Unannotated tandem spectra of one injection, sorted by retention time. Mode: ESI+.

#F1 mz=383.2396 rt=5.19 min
93.0704 62
107.0865 83
133.0998 72
187.1102 56
336.2872 120
346.2778 71
363.3023 56
366.3013 60
381.2652 85
383.2393 999

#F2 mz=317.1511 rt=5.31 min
120.0807 80
124.0746 94
180.1015 999
181.1038 132
204.0340 340
206.0497 363
222.0457 225
224.0597 161
240.0533 202
242.0707 114

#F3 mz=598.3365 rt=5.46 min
146.0600 135
162.0553 999
163.0575 136
180.1035 49
190.0497 481
191.0513 53
208.0607 540
209.0657 38
337.2526 39
596.3567 39

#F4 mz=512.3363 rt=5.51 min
484.3457 9
494.3238 18
495.3288 5
512.3358 999

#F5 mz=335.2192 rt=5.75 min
135.1158 656
259.1184 488
313.2059 529
335.2222 999

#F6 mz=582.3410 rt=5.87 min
146.0607 999
147.0639 92
147.1141 33
162.0565 99
174.0551 467
175.0579 63
192.0657 523
193.0712 50
337.2485 53
355.2620 57

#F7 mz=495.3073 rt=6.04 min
121.1018 13
147.1177 12
159.1161 21
163.1478 11
184.0745 20
451.3214 15
492.3388 12
493.2926 14
493.3297 26
495.3073 999

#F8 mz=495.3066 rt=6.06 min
81.0705 58
121.1010 66
135.1178 60
147.1141 63
163.1500 63
173.1305 66
184.0732 122
477.2645 63
493.3433 100
495.3060 999

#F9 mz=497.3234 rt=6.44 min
86.0983 36
124.0396 999
125.0424 58
184.0736 790
185.0782 33
313.2745 35
479.3128 35
480.3144 35
495.3038 67
497.3226 449

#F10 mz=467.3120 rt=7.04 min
131.0868 6
140.0664 7
149.0965 41
201.1646 7
317.2454 114
318.2481 22
339.2196 21
464.3139 7
465.3259 9
467.3125 999

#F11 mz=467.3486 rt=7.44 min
121.0999 29
123.0446 36
173.1323 33
177.1633 86
377.3096 77
378.3041 29
409.3455 39
465.2638 41
465.3334 111
467.3484 999

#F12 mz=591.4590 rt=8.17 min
293.2078 156
294.2160 31
321.2401 129
322.2407 50
589.4181 79
591.4571 999

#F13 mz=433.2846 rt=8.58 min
158.9622 224
188.1062 356
203.1170 263
216.1370 999
231.1486 440
375.2058 698
377.2206 574
416.2637 196
417.2505 193
433.2823 707

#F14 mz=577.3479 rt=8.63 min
133.1039 44
147.1169 58
184.8889 68
279.2309 49
575.3876 49
577.3480 999

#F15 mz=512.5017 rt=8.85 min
88.0770 52
184.8886 70
228.2335 48
256.2622 999
257.2644 168
274.2759 82
283.2625 879
284.2655 178
311.2885 51
512.5004 698

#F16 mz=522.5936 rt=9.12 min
184.8865 141
195.0963 56
216.9251 50
242.8462 47
320.8599 77
481.2829 404
482.2816 204
522.5909 999

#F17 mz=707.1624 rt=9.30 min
184.0727 74
184.8884 21
200.9520 30
218.9180 17
242.8431 17
355.0621 20
707.1614 999

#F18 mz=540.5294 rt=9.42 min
184.8875 239
200.9490 202
256.2613 985
257.2639 214
282.2763 398
283.2643 323
284.2898 359
311.2918 570
537.5754 135
540.5270 999

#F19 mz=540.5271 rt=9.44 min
184.8866 139
200.9498 205
256.2619 611
282.2770 289
283.2619 375
284.2906 325
285.2956 113
311.2924 706
312.2953 201
540.5296 999

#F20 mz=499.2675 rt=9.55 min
90.9753 178
158.9619 273
184.8863 204
226.9504 67
252.8708 99
455.3005 69
497.2705 50
497.3722 132
499.2650 999

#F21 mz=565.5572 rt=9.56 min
158.9607 99
281.2911 143
282.2757 999
283.2780 160
299.3021 229
309.3231 165
310.3066 863
311.3080 182
327.3336 234
328.3379 61

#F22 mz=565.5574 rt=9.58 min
281.2896 204
282.2762 897
283.2789 171
299.3001 234
309.3216 179
310.3073 999
311.3093 265
327.3319 223
328.3356 80
565.5609 87

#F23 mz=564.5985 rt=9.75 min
158.9644 160
184.8875 102
226.9471 209
282.2744 679
283.2796 107
299.2970 124
310.3056 545
311.3094 113
327.3328 160
564.5984 999

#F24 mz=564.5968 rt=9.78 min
158.9622 175
226.9473 229
281.2915 68
282.2751 437
299.3012 72
309.3205 86
310.3070 350
311.3065 62
429.3245 157
564.5974 999

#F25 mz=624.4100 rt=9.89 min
393.9609 31
415.9637 24
455.9839 29
475.9832 26
477.9798 39
539.9966 117
558.0048 40
622.0159 999
624.4097 20

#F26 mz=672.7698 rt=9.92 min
123.0418 86
158.9615 97
184.8838 146
200.9488 186
216.9184 171
226.9472 111
312.2936 80
615.5162 79
669.4391 92
672.7689 999

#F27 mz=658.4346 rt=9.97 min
90.9750 72
158.9615 207
184.8887 64
200.9498 99
216.9200 190
218.9113 69
226.9465 379
320.8586 64
519.2489 58
658.4303 999

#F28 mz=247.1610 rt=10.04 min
66.0338 59
83.0579 45
107.0583 73
124.0847 999
148.0848 190
162.0978 54
165.1098 123
189.1088 45

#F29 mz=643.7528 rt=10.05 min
80.9462 61
158.9610 150
184.8862 75
200.9492 250
216.9209 82
226.9472 198
252.8648 57
264.9233 66
443.3394 65
643.7561 999

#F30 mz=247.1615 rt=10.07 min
83.0587 56
107.0589 122
109.0629 47
124.0834 999
125.0842 55
148.0837 186
165.1107 61

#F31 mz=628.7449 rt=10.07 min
90.9749 89
158.9623 123
200.9502 173
204.0961 54
216.9193 99
218.9157 54
226.9468 186
232.1277 95
625.4727 61
628.7443 999

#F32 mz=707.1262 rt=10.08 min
158.9604 116
200.9468 457
216.9166 112
226.9475 150
252.8685 67
336.9151 119
703.4355 256
704.4424 700
705.4401 254
707.1248 999

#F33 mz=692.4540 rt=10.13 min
90.9738 62
158.9602 142
216.9173 335
218.9138 94
226.9474 669
284.8069 79
352.7923 72
352.8889 98
420.8765 54
692.4505 999

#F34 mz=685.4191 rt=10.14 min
90.9755 143
158.9602 229
181.0820 60
200.9463 62
216.9188 410
218.9159 170
226.9464 389
354.8908 70
410.8469 70
685.4203 999

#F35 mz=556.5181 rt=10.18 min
90.9727 176
158.9600 999
216.9174 886
218.9150 216
226.9458 967
266.2784 326
284.2886 675
538.5040 482
553.3231 158
553.6249 804

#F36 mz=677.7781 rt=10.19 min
80.9467 42
158.9610 57
200.9475 367
216.9163 118
226.9453 91
307.1864 49
336.9244 147
675.3820 51
675.4310 64
677.7754 999

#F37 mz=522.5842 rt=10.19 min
80.9483 49
90.9756 44
158.9631 69
184.8855 93
200.9458 31
216.9178 61
252.8702 148
270.3096 33
519.2507 36
522.5842 999

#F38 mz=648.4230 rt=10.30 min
132.9861 23
158.9600 62
174.9515 30
184.8879 23
200.9458 49
216.9197 59
218.9158 37
226.9463 61
310.8303 29
648.4254 999

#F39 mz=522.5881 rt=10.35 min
80.9464 60
90.9760 137
158.9608 63
190.9193 45
216.9198 82
226.9451 37
237.1049 41
252.8694 44
481.2740 73
522.5868 999

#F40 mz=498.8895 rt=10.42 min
90.9754 487
137.0546 58
158.9604 999
159.9651 58
160.0303 47
226.9463 615
252.8640 78
267.1190 55
495.5498 87
496.5240 47

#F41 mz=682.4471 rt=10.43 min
158.9601 98
216.9179 386
218.9169 59
226.9461 262
243.9374 32
311.2919 38
342.8544 39
354.8933 33
679.4354 93
682.4480 999

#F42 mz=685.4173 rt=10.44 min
158.9613 105
216.9187 274
218.9138 121
226.9479 248
682.1128 383
682.4493 752
682.7791 442
683.1161 174
683.4384 103
685.4201 999

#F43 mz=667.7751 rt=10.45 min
90.9734 88
158.9607 127
200.9469 55
216.9169 39
218.9131 40
226.9467 284
311.2875 650
312.2927 86
601.4995 79
667.7716 999

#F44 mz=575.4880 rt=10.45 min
135.0023 63
158.9610 80
200.9496 155
216.9210 99
226.9446 110
265.2503 57
319.2531 77
573.4202 101
573.4758 127
575.4872 999

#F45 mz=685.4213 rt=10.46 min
158.9621 91
216.9188 235
218.9153 81
226.9455 174
667.7726 83
682.1143 222
682.4506 544
682.7836 382
683.1152 231
685.4178 999

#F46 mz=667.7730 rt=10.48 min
90.9751 45
158.9635 137
200.9476 128
216.9176 33
226.9456 271
283.2570 40
311.2892 477
312.2957 85
601.5030 53
667.7719 999

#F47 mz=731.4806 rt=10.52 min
128.9506 119
158.9605 418
200.9483 129
206.8904 124
216.9190 219
226.9486 882
687.4241 162
688.4243 120
729.6134 129
731.4774 999

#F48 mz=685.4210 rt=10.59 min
80.9468 55
90.9768 40
158.9607 134
206.8899 42
216.9185 348
218.9166 135
226.9473 337
352.8864 42
683.4188 40
685.4181 999

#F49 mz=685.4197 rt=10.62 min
80.9475 56
137.0593 41
158.9599 60
216.9176 270
218.9154 129
226.9458 285
682.1792 45
683.4214 44
683.5439 57
685.4183 999

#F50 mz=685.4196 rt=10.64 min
90.9743 47
158.9622 100
208.8839 42
216.9183 304
218.9138 76
226.9466 211
682.4406 37
683.4194 33
683.5259 46
685.4212 999

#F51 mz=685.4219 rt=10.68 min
90.9747 30
158.9603 80
205.0477 24
216.9180 193
218.9163 64
226.9460 89
321.2371 27
627.5539 24
683.4145 34
685.4217 999

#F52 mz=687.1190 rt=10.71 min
158.9618 21
216.9191 119
218.9155 61
226.9478 191
352.8914 28
685.3422 36
685.4197 999
685.5446 28
687.1218 936

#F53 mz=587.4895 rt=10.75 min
80.9461 48
90.9745 93
158.9609 105
190.9213 33
200.9484 80
216.9193 105
226.9458 102
305.2364 30
585.4399 36
587.4891 999

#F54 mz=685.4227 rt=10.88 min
216.9204 5
685.4229 999

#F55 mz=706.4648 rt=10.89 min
158.9614 167
200.9521 62
216.9185 78
226.9464 311
495.2554 132
551.3220 107
607.3775 133
663.4371 84
703.4493 61
706.4689 999

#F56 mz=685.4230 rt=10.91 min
685.4227 999

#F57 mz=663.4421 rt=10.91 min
311.2871 87
383.1340 88
439.1967 393
495.2565 999
496.2609 350
551.3189 670
552.3204 210
607.3801 390
608.3832 181
663.4387 153

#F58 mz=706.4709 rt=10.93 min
158.9621 117
200.9524 39
216.9159 36
226.9487 402
439.1989 36
495.2600 47
551.3245 86
607.3835 70
663.4430 36
706.4688 999

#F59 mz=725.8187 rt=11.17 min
158.9624 33
216.9202 42
226.9492 59
685.4245 999
686.4280 383
687.4291 106
725.8172 180

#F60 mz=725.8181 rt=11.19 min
216.9204 49
226.9478 73
685.3299 24
685.4249 999
686.4263 366
687.4333 75
725.8195 209

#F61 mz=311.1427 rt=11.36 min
90.9767 999
237.1023 626
251.1230 946
253.1376 599
309.1310 693
309.1624 506
309.3285 633

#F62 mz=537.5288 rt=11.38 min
281.2918 140
282.2764 999
283.2795 195
284.2837 22
299.3024 200
300.3060 40
537.5257 24

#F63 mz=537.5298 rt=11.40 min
200.9496 27
256.2626 21
281.2914 150
282.2766 999
283.2786 172
284.2824 24
299.3025 180
300.3059 53
537.5283 37

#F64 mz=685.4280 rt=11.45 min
158.9626 28
216.9197 64
218.9173 32
226.9496 34
559.5014 13
682.5601 11
682.5949 11
683.4470 16
683.6229 27
685.4277 999

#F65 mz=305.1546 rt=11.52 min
80.0473 52
91.0537 67
212.2375 67
249.1037 79
303.1419 125
305.1528 999

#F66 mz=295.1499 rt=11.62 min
90.9768 999
123.0427 35
158.9623 295
179.0660 155
195.0954 111
226.9563 60
235.0903 68
237.1085 282
295.1502 47

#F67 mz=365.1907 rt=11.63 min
90.9765 999
158.9634 763
162.9943 107
179.0668 71
209.0768 78
226.9491 340
237.1088 78
307.1515 76
363.2434 68
365.1937 116

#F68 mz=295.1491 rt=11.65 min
90.9767 999
158.9652 235
179.0652 270
195.0993 48
235.0899 80
237.1067 114

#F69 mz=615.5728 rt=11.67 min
90.9757 14
135.0034 9
158.9631 15
197.0791 11
216.9221 24
226.9473 22
237.1068 12
613.3459 10
613.5440 15
615.5742 999

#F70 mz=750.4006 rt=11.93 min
158.9627 35
216.9238 39
226.9490 76
270.9757 24
693.3399 24
709.3761 999
710.3806 530
711.3741 441
712.3776 200
713.3833 31

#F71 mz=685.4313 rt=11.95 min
137.0581 16
158.9622 14
216.9186 36
226.9511 74
309.1637 14
342.8651 18
683.3534 17
683.4271 21
683.6123 17
685.4321 999

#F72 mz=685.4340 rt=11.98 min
158.9647 39
181.0843 15
216.9223 83
218.9184 34
226.9539 52
227.9540 17
237.1080 17
343.2218 21
683.6246 25
685.4321 999

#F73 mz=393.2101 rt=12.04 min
90.9770 71
142.9444 50
191.0284 77
209.0798 49
235.1295 79
237.1076 87
333.1620 45
335.1796 77
391.1986 120
393.2100 999

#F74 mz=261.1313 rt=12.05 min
123.0452 49
229.0487 73
261.1318 999

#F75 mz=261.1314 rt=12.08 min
147.0812 72
164.1078 46
189.0905 96
220.1688 55
261.1311 999

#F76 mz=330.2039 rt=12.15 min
83.0615 91
124.0877 554
148.0874 261
165.1146 999
166.0978 185
166.1157 111
207.1252 293
230.1394 130
231.1236 65
240.2649 62

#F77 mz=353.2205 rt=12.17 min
80.9489 65
90.9771 129
124.0882 176
148.0878 529
158.9645 46
172.0861 46
189.1096 51
230.1408 999
231.1448 104
254.1386 45

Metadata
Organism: Mus musculus
Acquired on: maXis
This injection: sex: male; method: C18 reverse phase, positive ESI, Bruker maXis Impact; treatment: Salmonella infection; material: feces; health: healthy; time: day 10; extract: 50% methanol
Study: SEED - Mouse Fecal Samples
